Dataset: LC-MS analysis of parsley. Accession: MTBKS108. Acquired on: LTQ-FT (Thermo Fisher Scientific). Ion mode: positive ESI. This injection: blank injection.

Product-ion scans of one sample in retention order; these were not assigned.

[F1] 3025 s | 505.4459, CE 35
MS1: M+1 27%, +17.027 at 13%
|| Ion m/z || intensity ||
|| 255.047 || 88 ||
|| 283.255 || 20 ||
|| 295.185 || 25 ||
|| 311.363 || 56 ||
|| 313.195 || 100 ||
|| 347.937 || 19 ||
|| 348.995 || 19 ||
|| 371.122 || 35 ||
|| 422.111 || 23 ||
|| 429.316 || 21 ||
|| 459.435 || 17 ||
|| 461.226 || 25 ||
|| 463.892 || 27 ||
|| 467.158 || 14 ||
|| 469.968 || 23 ||
|| 487.460 || 79 ||
|| 488.202 || 42 ||
|| 495.947 || 25 ||

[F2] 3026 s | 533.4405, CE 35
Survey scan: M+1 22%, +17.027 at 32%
|| Ion m/z || intensity ||
|| 228.909 || 63 ||
|| 373.052 || 35 ||
|| 392.424 || 31 ||
|| 458.118 || 41 ||
|| 460.945 || 100 ||
|| 464.156 || 38 ||
|| 485.868 || 31 ||
|| 488.091 || 55 ||
|| 491.592 || 73 ||
|| 505.501 || 52 ||
|| 513.091 || 62 ||
|| 515.335 || 83 ||
|| 523.320 || 36 ||

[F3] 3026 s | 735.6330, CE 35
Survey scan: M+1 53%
|| Ion m/z || intensity ||
|| 309.071 || 50 ||
|| 311.064 || 75 ||
|| 367.932 || 29 ||
|| 369.380 || 54 ||
|| 430.072 || 43 ||
|| 578.231 || 26 ||
|| 590.013 || 100 ||
|| 637.683 || 29 ||
|| 677.309 || 22 ||

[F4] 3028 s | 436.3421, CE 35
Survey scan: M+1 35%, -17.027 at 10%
|| Ion m/z || intensity ||
|| 375.264 || 4 ||
|| 391.199 || 100 ||
|| 395.039 || 8 ||
|| 396.102 || 4 ||
|| 414.662 || 7 ||
|| 418.376 || 17 ||
|| 419.351 || 24 ||
|| 420.308 || 6 ||
|| 427.362 || 4 ||

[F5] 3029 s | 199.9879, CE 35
|| Ion m/z || intensity ||
|| 158.889 || 100 ||
|| 182.047 || 4 ||

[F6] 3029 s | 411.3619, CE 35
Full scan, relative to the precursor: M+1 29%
|| Ion m/z || intensity ||
|| 149.191 || 6 ||
|| 160.955 || 14 ||
|| 173.021 || 6 ||
|| 175.077 || 6 ||
|| 177.132 || 8 ||
|| 188.969 || 15 ||
|| 201.250 || 4 ||
|| 229.206 || 7 ||
|| 233.186 || 10 ||
|| 255.216 || 5 ||
|| 271.323 || 11 ||
|| 282.142 || 5 ||
|| 285.265 || 9 ||
|| 305.180 || 4 ||
|| 323.242 || 5 ||
|| 351.254 || 5 ||
|| 353.397 || 6 ||
|| 366.154 || 4 ||
|| 390.950 || 12 ||
|| 393.355 || 100 ||

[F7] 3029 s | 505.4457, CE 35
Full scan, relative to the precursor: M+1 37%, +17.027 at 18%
|| Ion m/z || intensity ||
|| 175.149 || 16 ||
|| 197.175 || 18 ||
|| 251.999 || 14 ||
|| 255.301 || 17 ||
|| 281.220 || 14 ||
|| 313.240 || 100 ||
|| 329.095 || 17 ||
|| 405.405 || 25 ||
|| 408.976 || 17 ||
|| 447.417 || 19 ||
|| 461.566 || 19 ||
|| 468.966 || 31 ||
|| 478.314 || 83 ||
|| 487.218 || 71 ||
|| 491.677 || 57 ||
|| 495.576 || 20 ||
|| 496.952 || 29 ||

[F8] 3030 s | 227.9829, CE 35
|| Ion m/z || intensity ||
|| 186.946 || 100 ||
|| 209.136 || 7 ||
|| 210.009 || 6 ||

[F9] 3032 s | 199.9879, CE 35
|| Ion m/z || intensity ||
|| 158.879 || 100 ||

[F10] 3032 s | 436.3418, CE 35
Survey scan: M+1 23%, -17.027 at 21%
|| Ion m/z || intensity ||
|| 198.138 || 4 ||
|| 206.257 || 4 ||
|| 227.088 || 8 ||
|| 323.367 || 4 ||
|| 339.040 || 7 ||
|| 378.337 || 5 ||
|| 385.857 || 6 ||
|| 391.036 || 100 ||
|| 391.732 || 6 ||
|| 418.213 || 29 ||
|| 418.951 || 12 ||

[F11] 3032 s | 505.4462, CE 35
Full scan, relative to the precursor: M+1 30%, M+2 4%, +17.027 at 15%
|| Ion m/z || intensity ||
|| 166.880 || 11 ||
|| 174.784 || 11 ||
|| 209.048 || 10 ||
|| 253.063 || 11 ||
|| 255.139 || 26 ||
|| 274.206 || 15 ||
|| 309.899 || 35 ||
|| 311.185 || 34 ||
|| 313.013 || 100 ||
|| 352.659 || 11 ||
|| 370.663 || 21 ||
|| 377.406 || 12 ||
|| 385.448 || 15 ||
|| 433.691 || 13 ||
|| 441.779 || 22 ||
|| 445.237 || 13 ||
|| 460.401 || 13 ||
|| 463.804 || 60 ||
|| 486.915 || 65 ||
|| 487.846 || 22 ||
|| 489.892 || 22 ||

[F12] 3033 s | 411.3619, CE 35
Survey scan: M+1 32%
|| Ion m/z || intensity ||
|| 141.065 || 8 ||
|| 141.919 || 9 ||
|| 157.099 || 9 ||
|| 159.156 || 9 ||
|| 163.056 || 19 ||
|| 173.056 || 13 ||
|| 174.986 || 13 ||
|| 182.907 || 14 ||
|| 199.247 || 12 ||
|| 217.170 || 18 ||
|| 221.276 || 8 ||
|| 231.967 || 9 ||
|| 241.113 || 9 ||
|| 253.248 || 17 ||
|| 273.073 || 13 ||
|| 311.273 || 10 ||
|| 321.180 || 15 ||
|| 329.146 || 22 ||
|| 390.461 || 8 ||
|| 393.318 || 100 ||
|| 401.955 || 14 ||
|| 402.939 || 12 ||
